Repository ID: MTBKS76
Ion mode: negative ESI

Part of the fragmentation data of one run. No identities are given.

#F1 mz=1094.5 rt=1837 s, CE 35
1046.3[61]
1048.3[999]

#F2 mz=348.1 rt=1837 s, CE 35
207.0[975]
208.0[31]
279.0[65]
290.8[416]
304.0[999]
305.0[76]

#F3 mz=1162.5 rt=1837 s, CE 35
1001.1[50]
1048.3[31]
1114.2[66]
1116.1[999]

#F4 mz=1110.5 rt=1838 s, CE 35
949.2[36]
1048.5[21]
1062.2[145]
1063.4[230]
1064.3[999]

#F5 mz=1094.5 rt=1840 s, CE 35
1046.3[81]
1048.2[999]

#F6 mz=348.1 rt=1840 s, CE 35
207.0[944]
208.1[39]
278.9[77]
280.8[30]
290.9[376]
304.0[999]
305.0[77]

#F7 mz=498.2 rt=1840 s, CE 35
156.1[34]
161.0[53]
187.0[81]
289.1[43]
318.0[75]
319.1[25]
323.0[51]
334.9[24]
336.0[172]
350.8[23]
367.1[999]
368.1[173]
412.8[23]
428.9[36]
430.2[32]
439.0[23]
441.3[57]
450.9[29]
452.9[62]
454.0[37]
479.0[24]
480.2[45]

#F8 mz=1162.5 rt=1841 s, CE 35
839.0[35]
1001.1[96]
1048.2[23]
1114.1[147]
1115.4[173]
1116.2[999]

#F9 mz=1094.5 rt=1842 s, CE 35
1046.2[130]
1047.2[82]
1048.3[999]

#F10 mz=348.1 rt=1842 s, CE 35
207.0[985]
208.0[58]
279.0[67]
281.0[23]
290.9[374]
303.2[27]
304.0[999]
305.1[68]

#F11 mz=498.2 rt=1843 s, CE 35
161.1[55]
187.0[62]
318.0[83]
323.1[48]
336.2[106]
337.1[28]
362.3[21]
367.1[999]
368.1[199]
416.2[24]
428.9[69]
430.7[24]
438.9[20]
440.9[38]
450.9[55]
451.8[33]
479.0[39]

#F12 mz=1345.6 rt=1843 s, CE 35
889.2[48]
1051.4[181]
1052.4[75]
1105.3[25]
1183.5[310]
1184.5[180]
1213.4[999]
1214.4[575]
1298.0[23]

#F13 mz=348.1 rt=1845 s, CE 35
206.9[999]
208.0[44]
278.9[77]
281.0[35]
290.9[407]
304.0[960]
305.0[95]

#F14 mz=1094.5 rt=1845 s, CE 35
1046.2[293]
1047.5[270]
1048.3[999]

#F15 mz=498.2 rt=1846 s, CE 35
161.1[78]
187.0[85]
318.2[103]
322.9[49]
335.1[24]
336.1[127]
337.2[21]
350.8[26]
367.1[999]
368.2[226]
414.8[20]
416.3[33]
428.9[38]
430.8[49]
439.1[29]
450.5[28]
451.2[79]
452.4[44]
453.1[33]
479.0[51]
480.0[34]

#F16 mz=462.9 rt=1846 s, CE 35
163.0[28]
218.9[76]
220.9[42]
395.1[71]
403.1[55]
404.1[200]
404.8[999]
405.8[175]
415.1[39]
415.9[38]
416.7[55]

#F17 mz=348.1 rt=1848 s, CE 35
207.0[983]
208.0[43]
278.9[70]
290.9[388]
302.9[46]
304.0[999]
305.0[98]

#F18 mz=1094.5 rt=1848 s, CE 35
1046.2[257]
1047.2[179]
1048.3[999]

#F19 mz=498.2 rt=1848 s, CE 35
161.1[33]
187.1[55]
274.1[20]
318.0[139]
320.9[20]
323.0[50]
336.1[69]
341.0[28]
350.9[58]
352.9[34]
367.1[999]
368.2[138]
416.1[24]
429.1[45]
430.9[52]
450.8[76]
451.8[50]
452.4[30]
453.1[30]
479.1[23]
480.2[31]

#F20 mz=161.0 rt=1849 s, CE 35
72.9[45]
82.8[22]
85.9[33]
87.2[23]
88.9[53]
92.8[16]
101.1[16]
114.0[28]
116.8[41]
118.9[34]
119.7[26]
124.9[480]
129.0[36]
131.0[206]
132.9[31]
142.6[34]
160.8[999]

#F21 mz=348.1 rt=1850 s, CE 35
206.9[999]
208.1[35]
278.9[90]
280.9[32]
290.9[419]
303.1[61]
304.1[985]
305.1[78]

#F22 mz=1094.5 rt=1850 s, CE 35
1046.3[89]
1048.2[999]

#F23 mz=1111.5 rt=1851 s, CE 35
751.3[23]
912.9[26]
931.3[28]
949.4[185]
950.4[46]
1064.2[999]
1065.4[487]
1087.0[22]
1093.6[20]

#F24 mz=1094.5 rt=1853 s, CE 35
1046.4[48]
1048.3[999]

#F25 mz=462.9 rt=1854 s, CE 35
163.1[21]
218.9[52]
220.9[34]
379.9[21]
393.5[22]
395.0[32]
403.1[42]
404.0[197]
404.8[999]
405.8[160]
415.2[53]
416.2[61]
417.0[42]
418.0[37]

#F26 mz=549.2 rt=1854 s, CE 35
387.1[999]
388.2[170]
411.7[22]
480.9[41]
481.9[33]
501.7[36]
502.8[34]
503.9[50]
505.0[39]
531.1[24]

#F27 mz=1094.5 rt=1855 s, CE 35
1046.3[31]
1048.3[999]

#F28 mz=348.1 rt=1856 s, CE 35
207.0[966]
208.0[51]
278.8[82]
281.0[39]
290.9[379]
302.9[75]
304.0[999]
305.0[77]

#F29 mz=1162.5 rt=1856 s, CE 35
1070.3[20]
1114.1[38]
1115.5[127]
1116.1[999]

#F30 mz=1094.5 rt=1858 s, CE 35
1046.4[30]
1048.3[999]

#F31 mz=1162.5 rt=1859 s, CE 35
1001.1[21]
1048.3[23]
1114.0[28]
1115.3[80]
1116.1[999]

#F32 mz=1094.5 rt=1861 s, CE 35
1046.2[46]
1047.7[153]
1048.4[999]

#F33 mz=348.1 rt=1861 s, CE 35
207.0[999]
208.1[60]
278.9[62]
290.9[358]
303.0[78]
304.0[963]
304.9[80]

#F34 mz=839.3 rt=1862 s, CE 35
617.2[52]
657.1[21]
659.2[27]
675.2[320]
676.2[120]
677.2[114]
682.1[43]
683.3[25]
747.2[192]
748.3[80]
779.2[864]
780.2[330]
789.2[112]
790.2[47]
805.3[145]
806.3[74]
807.2[999]
808.3[383]
821.2[271]
822.2[105]

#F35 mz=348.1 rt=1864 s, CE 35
206.9[983]
208.0[36]
279.0[70]
280.9[31]
290.9[390]
303.0[72]
304.0[999]
305.0[97]

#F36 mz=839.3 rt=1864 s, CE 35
617.3[44]
675.1[275]
676.2[82]
677.2[110]
682.1[50]
747.2[183]
748.3[103]
779.2[847]
780.2[279]
789.3[111]
790.2[60]
805.2[114]
807.2[999]
808.3[450]
821.2[286]
822.2[109]

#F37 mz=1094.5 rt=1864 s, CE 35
1046.2[162]
1047.5[171]
1048.4[999]

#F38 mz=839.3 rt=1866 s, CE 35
617.2[84]
659.2[58]
675.1[217]
676.2[91]
677.1[192]
682.2[51]
747.2[168]
748.3[66]
779.2[899]
780.3[281]
789.2[114]
790.2[39]
805.2[113]
807.2[999]
808.1[418]
821.1[342]
822.2[103]

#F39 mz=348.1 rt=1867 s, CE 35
207.0[939]
208.1[52]
278.8[55]
280.9[24]
290.9[384]
303.0[92]
304.0[999]
305.0[92]

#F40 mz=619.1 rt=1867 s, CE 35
459.1[999]
460.1[193]
485.1[21]
502.8[453]
504.0[71]
570.9[23]
571.8[38]
572.9[67]
573.9[64]

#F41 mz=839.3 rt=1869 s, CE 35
617.3[157]
659.1[82]
675.1[215]
676.2[88]
677.1[335]
682.3[31]
747.2[137]
748.2[68]
779.1[999]
780.2[191]
789.2[100]
790.2[36]
805.2[90]
806.6[82]
807.3[722]
808.2[281]
821.1[409]
822.2[82]

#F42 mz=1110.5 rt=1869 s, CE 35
1064.2[999]

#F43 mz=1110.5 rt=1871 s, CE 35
1064.2[999]

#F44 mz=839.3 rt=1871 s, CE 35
617.2[253]
659.1[172]
675.2[206]
676.4[121]
677.2[507]
747.2[57]
748.3[48]
779.1[999]
780.2[115]
789.2[40]
805.3[66]
806.5[54]
807.2[298]
808.3[146]
821.0[450]
822.2[47]

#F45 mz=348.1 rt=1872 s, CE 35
207.0[999]
208.0[32]
278.9[72]
280.8[24]
290.8[344]
303.0[116]
304.0[986]
305.0[84]

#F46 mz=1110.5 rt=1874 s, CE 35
1064.2[999]

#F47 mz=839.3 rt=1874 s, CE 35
617.2[354]
659.1[191]
675.2[209]
676.4[140]
677.2[599]
719.0[27]
747.1[41]
779.0[999]
780.1[66]
789.2[21]
805.2[52]
806.4[46]
807.2[160]
808.2[68]
821.0[506]

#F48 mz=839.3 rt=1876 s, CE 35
599.2[20]
617.1[365]
659.0[205]
675.1[165]
676.3[108]
677.1[623]
779.0[999]
780.1[36]
805.1[35]
807.2[76]
808.3[34]
821.0[535]

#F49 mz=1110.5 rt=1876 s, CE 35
1064.2[999]

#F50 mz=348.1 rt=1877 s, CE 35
207.0[999]
208.0[54]
278.9[74]
280.9[30]
291.0[355]
303.2[101]
304.1[974]
305.2[97]

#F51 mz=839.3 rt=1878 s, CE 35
617.1[344]
659.1[180]
675.2[160]
676.5[173]
677.2[655]
678.1[25]
779.0[999]
780.2[25]
805.2[30]
806.3[21]
807.2[33]
821.0[578]

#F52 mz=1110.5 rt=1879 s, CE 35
949.3[74]
1064.3[999]

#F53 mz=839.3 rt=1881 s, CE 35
617.2[365]
658.5[20]
659.1[197]
675.0[198]
676.3[129]
677.2[677]
778.9[999]
779.9[23]
805.2[57]
807.3[35]
821.0[526]

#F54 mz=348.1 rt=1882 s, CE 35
206.9[999]
208.0[64]
278.9[59]
290.9[397]
304.0[978]
305.0[102]
320.9[22]

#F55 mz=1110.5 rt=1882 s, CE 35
787.3[22]
913.3[35]
949.4[205]
1062.3[97]
1063.8[167]
1064.4[999]
1093.2[44]

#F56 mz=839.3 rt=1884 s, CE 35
617.1[430]
659.1[202]
675.1[276]
676.3[148]
677.1[752]
678.1[34]
779.0[999]
780.1[50]
791.3[22]
805.2[79]
806.2[38]
807.1[22]
820.3[20]
821.0[601]
822.1[35]

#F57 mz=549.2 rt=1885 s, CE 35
387.1[999]
388.1[212]

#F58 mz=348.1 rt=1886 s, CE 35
207.0[999]
208.0[39]
278.9[64]
281.0[30]
290.9[400]
304.1[983]
305.1[68]

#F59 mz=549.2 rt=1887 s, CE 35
387.1[999]
388.2[198]

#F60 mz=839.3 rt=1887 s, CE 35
599.3[40]
617.1[390]
631.1[26]
657.1[24]
659.2[184]
660.2[27]
675.1[585]
676.2[369]
677.1[751]
678.1[50]
770.4[31]
779.1[999]
780.1[64]
791.1[28]
791.9[58]
792.9[41]
805.2[225]
806.2[84]
807.3[58]
808.1[26]
821.0[470]
822.0[33]
